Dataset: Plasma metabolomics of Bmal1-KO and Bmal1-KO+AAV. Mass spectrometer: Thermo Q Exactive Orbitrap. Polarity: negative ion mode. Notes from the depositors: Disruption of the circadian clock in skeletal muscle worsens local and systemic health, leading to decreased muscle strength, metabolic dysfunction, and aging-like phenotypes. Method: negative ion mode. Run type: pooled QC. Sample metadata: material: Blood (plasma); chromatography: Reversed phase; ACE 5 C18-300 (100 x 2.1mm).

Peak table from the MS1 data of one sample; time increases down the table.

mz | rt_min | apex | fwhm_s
211.083 | 0.72 | 4.2e4 | 1
553.174 | 0.72 | 3.8e4 | 1
600.160 | 0.72 | 3.3e4 | 1
189.998 | 0.72 | 3.2e4 | 1
183.096 | 0.72 | 2.9e4 | 1
328.063 | 0.73 | 1.7e5 | 1
329.145 | 0.73 | 1.7e5 | 1
347.069 | 0.73 | 1.7e5 | 2
312.090 | 0.73 | 1.6e5 | 1
417.038 | 0.73 | 1.6e5 | 2
288.079 | 0.73 | 1.4e5 | 2
399.084 | 0.73 | 1.3e5 | 1
383.110 | 0.73 | 1.2e5 | 1
381.159 | 0.73 | 9.5e4 | 1
380.077 | 0.73 | 9.2e4 | 1
264.097 | 0.73 | 8.8e4 | 1
302.963 | 0.73 | 7.7e4 | 2
449.147 | 0.73 | 7.3e4 | 1
433.012 | 0.73 | 7.2e4 | 1
344.037 | 0.73 | 7.2e4 | 1
521.066 | 0.73 | 6.8e4 | 1
323.117 | 0.73 | 6.7e4 | 1
230.065 | 0.73 | 6.7e4 | 1
202.996 | 0.73 | 6.1e4 | 2
364.104 | 0.73 | 6.1e4 | 1
179.936 | 0.73 | 6.1e4 | 1
363.044 | 0.73 | 5.9e4 | 1
282.079 | 0.73 | 5.9e4 | 1
415.059 | 0.73 | 5.9e4 | 1
432.091 | 0.73 | 5.8e4 | 1
453.079 | 0.73 | 5.7e4 | 1
330.094 | 0.73 | 5.4e4 | 1
501.160 | 0.73 | 5.2e4 | 1
433.173 | 0.73 | 4.8e4 | 1
178.958 | 0.73 | 4.6e4 | 2
465.120 | 0.73 | 4.2e4 | 1
517.133 | 0.73 | 4.1e4 | 1
330.996 | 0.73 | 4.0e4 | 2
328.144 | 0.73 | 3.8e4 | 1
454.093 | 0.73 | 3.8e4 | 1
309.102 | 0.73 | 3.7e4 | 1
364.026 | 0.73 | 3.7e4 | 1
299.035 | 0.73 | 3.4e4 | 1
505.095 | 0.73 | 3.3e4 | 1
500.997 | 0.73 | 3.1e4 | 1
250.950 | 0.73 | 3.0e4 | 1
122.988 | 0.73 | 2.9e4 | 1
605.028 | 0.73 | 2.8e4 | 1
361.115 | 0.73 | 2.8e4 | 1
222.049 | 0.73 | 1.8e5 | 1
224.036 | 0.73 | 1.7e5 | 1
345.119 | 0.73 | 1.7e5 | 1
155.048 | 0.73 | 1.4e5 | 1
306.938 | 0.73 | 1.4e5 | 1
226.969 | 0.73 | 1.3e5 | 2
397.133 | 0.73 | 1.2e5 | 1
114.002 | 0.73 | 1.1e5 | 1
126.038 | 0.73 | 1.0e5 | 1
230.956 | 0.73 | 9.0e4 | 2
280.048 | 0.73 | 8.8e4 | 1
141.038 | 0.73 | 7.7e4 | 1
207.061 | 0.73 | 7.5e4 | 1
396.050 | 0.73 | 7.1e4 | 1
380.999 | 0.73 | 7.0e4 | 1
219.090 | 0.73 | 6.4e4 | 1
328.985 | 0.73 | 6.3e4 | 1
278.081 | 0.73 | 6.2e4 | 2
205.075 | 0.73 | 6.1e4 | 1
296.038 | 0.73 | 6.1e4 | 1
224.117 | 0.73 | 6.0e4 | 1
276.130 | 0.73 | 5.6e4 | 1
259.075 | 0.73 | 5.6e4 | 1
361.092 | 0.73 | 5.3e4 | 1
210.950 | 0.73 | 4.8e4 | 1
292.024 | 0.73 | 4.6e4 | 1
448.065 | 0.73 | 4.2e4 | 1
161.046 | 0.73 | 4.2e4 | 3
150.963 | 0.73 | 4.0e4 | 2
197.940 | 0.73 | 2.8e4 | 2
274.972 | 0.73 | 1.6e5 | 1
243.024 | 0.73 | 1.6e5 | 1
140.986 | 0.73 | 1.6e5 | 1
146.939 | 0.73 | 1.3e5 | 2
244.008 | 0.73 | 1.2e5 | 1
131.083 | 0.73 | 1.1e5 | 2
222.958 | 0.73 | 1.1e5 | 1
311.012 | 0.73 | 1.1e5 | 1
244.023 | 0.73 | 8.7e4 | 2
190.009 | 0.73 | 8.5e4 | 1
226.067 | 0.73 | 8.1e4 | 2
175.019 | 0.73 | 7.6e4 | 2
239.903 | 0.73 | 6.8e4 | 1
148.983 | 0.73 | 6.7e4 | 1
242.066 | 0.73 | 6.7e4 | 1
370.868 | 0.73 | 6.6e4 | 2
295.038 | 0.73 | 6.5e4 | 1
378.998 | 0.73 | 5.5e4 | 1
310.901 | 0.73 | 5.2e4 | 1
431.011 | 0.73 | 3.4e4 | 1
85.011 | 0.73 | 2.9e4 | 1
88.003 | 0.73 | 2.1e4 | 2
85.982 | 0.74 | 1.7e5 | 1
140.994 | 0.74 | 1.1e5 | 1
180.981 | 0.74 | 1.1e5 | 1
180.900 | 0.74 | 9.1e4 | 1
184.044 | 0.74 | 8.8e4 | 1
212.021 | 0.74 | 8.2e4 | 1
198.044 | 0.74 | 8.1e4 | 1
197.902 | 0.74 | 7.7e4 | 1
212.060 | 0.74 | 6.9e4 | 1
163.991 | 0.74 | 5.9e4 | 1
262.076 | 0.74 | 5.8e4 | 1
318.956 | 0.74 | 3.3e4 | 1
628.745 | 0.74 | 3.0e4 | 2
292.891 | 0.74 | 2.1e4 | 2
259.816 | 0.74 | 1.6e5 | 2
219.845 | 0.74 | 1.4e5 | 2
217.086 | 0.74 | 1.3e5 | 1
285.026 | 0.74 | 1.2e5 | 1
230.908 | 0.74 | 1.1e5 | 1
144.942 | 0.74 | 1.1e5 | 1
164.927 | 0.74 | 1.1e5 | 1
231.063 | 0.74 | 1.1e5 | 1
170.871 | 0.74 | 1.0e5 | 1
128.968 | 0.74 | 1.0e5 | 1
221.842 | 0.74 | 9.6e4 | 2
273.048 | 0.74 | 8.6e4 | 1
188.907 | 0.74 | 8.4e4 | 1
218.005 | 0.74 | 8.3e4 | 1
186.926 | 0.74 | 6.8e4 | 1
172.868 | 0.74 | 6.4e4 | 1
151.984 | 0.74 | 6.4e4 | 2
225.897 | 0.74 | 6.2e4 | 1
188.924 | 0.74 | 6.0e4 | 1
339.022 | 0.74 | 5.5e4 | 1
265.851 | 0.74 | 5.4e4 | 2
126.881 | 0.74 | 5.2e4 | 1
233.980 | 0.74 | 4.7e4 | 1
352.083 | 0.74 | 4.7e4 | 1
267.847 | 0.74 | 4.1e4 | 1
232.924 | 0.74 | 3.5e4 | 1
370.041 | 0.74 | 3.5e4 | 1
134.028 | 0.74 | 3.5e4 | 2
358.091 | 0.74 | 2.7e4 | 1
75.953 | 0.74 | 1.7e5 | 2
132.868 | 0.74 | 1.4e5 | 2
122.933 | 0.74 | 1.3e5 | 1
164.991 | 0.74 | 1.2e5 | 1
77.950 | 0.74 | 1.2e5 | 4
138.907 | 0.74 | 1.1e5 | 3
236.853 | 0.74 | 1.0e5 | 1
223.950 | 0.74 | 8.0e4 | 1
218.882 | 0.74 | 7.8e4 | 1
196.944 | 0.74 | 7.4e4 | 3
319.098 | 0.74 | 7.4e4 | 2
246.926 | 0.74 | 7.2e4 | 1
117.938 | 0.74 | 7.0e4 | 1
234.856 | 0.74 | 6.1e4 | 1
230.858 | 0.74 | 6.1e4 | 1
222.008 | 0.74 | 6.0e4 | 1
225.947 | 0.74 | 5.7e4 | 1
197.993 | 0.74 | 5.4e4 | 2
130.973 | 0.74 | 5.3e4 | 2
508.812 | 0.74 | 4.9e4 | 2
178.894 | 0.74 | 4.9e4 | 1
204.054 | 0.74 | 4.7e4 | 1
424.855 | 0.74 | 4.7e4 | 1
252.827 | 0.74 | 4.5e4 | 1
136.863 | 0.74 | 4.3e4 | 2
179.022 | 0.74 | 4.1e4 | 1
166.988 | 0.74 | 4.1e4 | 1
309.069 | 0.74 | 4.0e4 | 1
430.835 | 0.74 | 3.8e4 | 2
275.046 | 0.74 | 3.5e4 | 2
176.897 | 0.74 | 3.5e4 | 1
254.824 | 0.74 | 2.9e4 | 1
180.892 | 0.74 | 2.4e4 | 1
335.071 | 0.74 | 2.1e4 | 1
184.935 | 0.74 | 2.0e4 | 2
269.062 | 0.74 | 2.0e4 | 1
134.865 | 0.75 | 1.3e5 | 2
325.043 | 0.75 | 1.2e5 | 2
263.053 | 0.75 | 1.2e5 | 1
138.954 | 0.75 | 1.1e5 | 2
346.878 | 0.75 | 1.1e5 | 2
255.030 | 0.75 | 1.1e5 | 1
356.121 | 0.75 | 8.9e4 | 1
228.861 | 0.75 | 8.9e4 | 1
237.982 | 0.75 | 8.3e4 | 1
182.020 | 0.75 | 8.1e4 | 1
327.039 | 0.75 | 7.7e4 | 1
218.931 | 0.75 | 7.6e4 | 2
211.971 | 0.75 | 6.3e4 | 2
266.083 | 0.75 | 6.1e4 | 2
358.958 | 0.75 | 5.8e4 | 1
236.897 | 0.75 | 5.2e4 | 1
194.869 | 0.75 | 5.1e4 | 1
298.118 | 0.75 | 5.0e4 | 1
271.076 | 0.75 | 4.6e4 | 1
209.974 | 0.75 | 4.3e4 | 1
